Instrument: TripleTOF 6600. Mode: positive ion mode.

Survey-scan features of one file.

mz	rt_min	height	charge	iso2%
482.215	7.14	8.5e3	2	-
634.971	7.14	7.5e3	3	-
474.475	7.14	7.1e3	2	-
641.947	7.14	5.6e3	-	-
578.758	7.14	5.6e3	2	-
474.725	7.14	5.4e3	2	-
474.227	7.14	4.8e3	1	-
473.976	7.14	4.8e3	-	-
481.713	7.14	4.7e3	-	-
478.722	7.14	4.6e3	2	-
626.644	7.14	4.4e3	-	-
640.303	7.14	3.3e3	3	-
628.969	7.14	3.1e3	3	-
620.048	7.14	3.1e3	2	-
946.950	7.14	3.1e3	2	-
487.708	7.14	2.5e3	2	-
350.495	7.14	2.5e3	3	-
619.798	7.14	2.4e3	2	-
638.963	7.14	2.4e3	3	-
496.240	7.14	2.3e3	-	-
954.932	7.14	2.3e3	2	-
487.457	7.14	2.2e3	2	-
491.450	7.14	2.2e3	-	-
496.440	7.14	2.2e3	-	-
580.288	7.14	2.0e3	-	-
661.866	7.14	1.9e3	2	-
646.313	7.14	1.9e3	-	-
649.607	7.14	1.8e3	3	-
496.040	7.14	1.8e3	-	-
618.305	7.14	1.7e3	3	-
951.953	7.14	1.7e3	2	-
491.701	7.14	1.6e3	-	-
483.962	7.14	1.6e3	-	-
626.978	7.14	1.6e3	-	-
486.219	7.14	1.5e3	-	-
962.919	7.14	1.4e3	2	-
491.199	7.14	1.3e3	-	-
641.620	7.14	1.3e3	-	-
485.967	7.14	1.3e3	2	-
517.255	7.14	1.2e3	-	-
398.825	7.14	1.2e3	3	-
780.403	7.14	1.2e3	-	-
641.295	7.14	1.2e3	-	-
469.482	7.14	1.2e3	-	-
469.733	7.14	1.2e3	-	-
647.622	7.14	1.1e3	3	-
495.697	7.14	1.1e3	-	-
481.465	7.14	1.1e3	-	-
489.963	7.14	1.1e3	-	-
589.749	7.14	1.0e3	-	-
495.195	7.14	1.0e3	-	-
339.177	7.16	3.3e3	3	-
467.735	7.16	2.9e3	2	-
508.263	7.16	2.7e3	2	-
522.259	7.16	2.6e3	2	-
271.803	7.18	9.6e3	3	-
343.195	7.18	9.1e3	1	-
387.211	7.18	9.1e3	2	-
527.279	7.18	8.3e3	1	-
591.310	7.18	7.4e3	1	-
272.468	7.18	7.1e3	3	-
829.373	7.18	6.6e3	1	14
850.473	7.18	6.6e3	1	-
742.842	7.18	6.3e3	2	-
400.662	7.18	5.5e3	2	-
742.592	7.18	3.8e3	2	-
313.678	7.18	3.7e3	2	-
521.827	7.18	3.4e3	2	-
845.343	7.18	3.2e3	-	-
426.180	7.18	3.0e3	2	-
418.197	7.18	2.9e3	2	-
265.800	7.18	2.8e3	3	-
851.359	7.18	2.8e3	-	-
356.678	7.18	2.7e3	2	-
599.441	7.18	2.7e3	-	-
372.653	7.18	2.6e3	2	-
201.122	7.18	2.6e3	-	-
417.185	7.18	2.5e3	2	-
613.291	7.18	2.5e3	1	-
276.450	7.18	2.5e3	3	-
509.267	7.18	2.5e3	1	-
425.176	7.18	2.2e3	-	-
120.079	7.18	2.1e3	-	-
844.338	7.18	2.0e3	-	-
267.119	7.18	1.9e3	3	-
377.656	7.18	1.9e3	2	-
422.178	7.18	1.8e3	-	-
420.675	7.18	1.8e3	2	-
599.584	7.18	1.8e3	-	-
838.614	7.18	1.7e3	-	-
839.015	7.18	1.7e3	-	-
326.638	7.18	1.6e3	-	-
304.672	7.18	1.6e3	-	-
693.349	7.18	1.5e3	-	-
460.138	7.18	1.5e3	-	-
266.466	7.18	1.5e3	-	-
429.188	7.18	1.4e3	-	-
265.153	7.18	1.4e3	-	-
903.372	7.18	1.4e3	-	-
730.414	7.18	1.3e3	-	-
698.847	7.18	1.3e3	-	-
349.150	7.18	1.3e3	2	-
357.677	7.18	1.3e3	-	-
315.133	7.18	1.2e3	-	-
671.367	7.18	1.2e3	-	-
278.461	7.18	1.2e3	-	-
441.647	7.18	1.1e3	2	-
421.676	7.18	1.1e3	-	-
400.160	7.18	1.1e3	-	-
434.163	7.18	1.1e3	-	-
394.985	7.18	1.1e3	-	-
839.214	7.18	1.0e3	-	-
452.151	7.18	1.0e3	2	-
282.122	7.18	1.0e3	-	-
563.267	7.20	9.6e3	-	-
563.017	7.20	8.4e3	2	-
567.009	7.20	5.7e3	2	-
567.261	7.20	5.0e3	-	-
554.282	7.20	4.9e3	-	-
745.032	7.20	4.9e3	3	-
450.816	7.20	4.6e3	-	-
559.275	7.20	4.4e3	-	-
699.179	7.20	4.4e3	3	-
450.615	7.20	3.8e3	-	-
1106.051	7.20	3.8e3	2	-
699.012	7.20	3.5e3	3	-
559.025	7.20	3.3e3	-	-
451.016	7.20	3.1e3	-	-
750.353	7.20	2.8e3	3	-
566.759	7.20	2.2e3	-	-
838.814	7.20	2.1e3	-	-
673.774	7.20	1.8e3	2	-
669.933	7.20	1.7e3	-	-
755.343	7.20	1.6e3	3	-
544.745	7.20	1.6e3	2	-
451.218	7.20	1.5e3	-	-
599.727	7.20	1.5e3	-	-
453.809	7.20	1.3e3	-	-
669.733	7.20	1.2e3	-	-
563.768	7.21	2.5e3	-	-
567.763	7.21	1.6e3	-	-
454.009	7.21	1.3e3	-	-
800.385	7.21	1.1e3	2	-
424.727	7.22	4.1e3	2	-
435.718	7.22	1.6e3	2	-
848.443	7.22	1.2e3	-	-
638.327	7.24	2.4e3	-	-
637.723	7.24	1.8e3	-	-
637.924	7.24	1.3e3	-	-
638.125	7.24	1.2e3	-	-
586.055	7.25	9.3e3	2	-
585.804	7.25	8.9e3	2	-
540.012	7.25	5.5e3	2	-
540.264	7.25	5.4e3	2	-
598.794	7.25	4.2e3	2	-
559.798	7.25	4.1e3	-	-
559.547	7.25	3.7e3	2	-
643.850	7.25	3.3e3	2	-
539.759	7.25	1.8e3	-	-
539.510	7.25	1.6e3	-	-
719.680	7.25	1.4e3	3	-
780.736	7.25	1.3e3	3	-
618.290	7.27	6.9e3	2	-
629.281	7.27	2.1e3	2	-
801.972	7.27	1.3e3	3	-
802.174	7.27	1.3e3	-	-
425.513	7.27	1.1e3	-	-
802.374	7.27	1.1e3	-	-
561.686	7.28	1.6e3	2	-
541.230	7.28	1.2e3	-	-
362.803	7.29	9.3e3	3	-
362.138	7.29	9.2e3	3	-
800.299	7.29	7.9e3	1	13
558.175	7.29	7.1e3	-	-
561.300	7.29	6.4e3	-	-
380.113	7.29	2.4e3	3	-
263.137	7.29	2.2e3	-	-
553.699	7.29	2.2e3	2	-
357.789	7.29	2.1e3	3	-
1084.408	7.29	2.0e3	1	36
372.455	7.29	1.9e3	-	-
385.436	7.29	1.8e3	3	-
1100.376	7.29	1.4e3	1	-
569.666	7.29	1.4e3	2	-
595.639	7.29	1.3e3	2	-
522.713	7.29	1.2e3	2	-
374.788	7.29	1.1e3	3	-
385.102	7.29	1.1e3	-	-
357.119	7.29	1.1e3	3	-
375.452	7.29	1.0e3	3	-
572.758	7.31	6.6e3	2	-
387.497	7.31	6.6e3	3	-
580.740	7.31	3.6e3	2	-
438.693	7.31	3.6e3	2	-
584.588	7.31	3.3e3	3	-
579.265	7.31	3.1e3	3	-
438.943	7.31	3.0e3	-	-
630.341	7.31	2.9e3	1	-
493.189	7.31	2.5e3	1	-
392.820	7.31	2.5e3	3	-
